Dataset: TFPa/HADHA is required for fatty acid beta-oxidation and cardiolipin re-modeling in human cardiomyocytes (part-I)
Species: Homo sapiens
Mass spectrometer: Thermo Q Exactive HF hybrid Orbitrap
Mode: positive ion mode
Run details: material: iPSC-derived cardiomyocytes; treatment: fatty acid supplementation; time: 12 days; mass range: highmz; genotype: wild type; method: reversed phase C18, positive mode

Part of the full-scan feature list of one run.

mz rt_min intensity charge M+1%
1514.0421 5.84 4.6e4 1 101
1202.9813 5.84 4.6e4 - -
1518.6065 5.84 4.4e4 - -
1444.0078 5.84 4.2e4 - -
1378.0641 5.85 3.6e5 1 88
1386.9723 5.85 1.1e5 1 86
1471.0191 5.85 8.1e4 - -
1476.1617 5.85 7.0e4 - -
1448.0413 5.85 2.2e5 1 110
1276.0529 5.85 1.9e5 1 76
1516.0696 5.85 1.7e5 1 117
1538.0388 5.85 6.3e4 1 107
1483.5731 5.85 6.1e4 1 69
1929.3770 5.85 5.8e4 - -
1473.5794 5.85 5.7e4 - -
1364.9895 5.86 3.6e5 1 95
1448.1404 5.86 3.5e5 1 93
1446.0922 5.86 2.4e5 1 103
1492.1010 5.86 2.2e5 1 104
1537.1340 5.86 1.7e5 - -
1634.2448 5.86 1.6e5 1 107
1451.5733 5.86 1.6e5 2 120
1836.3529 5.86 1.5e5 2 152
1586.1340 5.86 1.5e5 - -
1345.8319 5.86 1.4e5 1 78
1848.3519 5.86 1.4e5 1 72
1860.3610 5.86 1.4e5 1 120
1254.0708 5.86 1.3e5 1 73
1470.1115 5.86 1.3e5 1 87
1846.8521 5.86 1.2e5 1 114
1882.3656 5.86 1.2e5 2 117
1489.1339 5.86 1.1e5 - -
1611.2454 5.86 1.1e5 - -
1631.1774 5.86 1.1e5 1 95
1856.8503 5.86 1.1e5 1 87
1893.8642 5.86 1.0e5 - -
1462.5649 5.86 9.8e4 - -
1812.8453 5.86 9.5e4 - -
1460.5782 5.86 9.4e4 2 92
1802.3424 5.86 9.2e4 - -
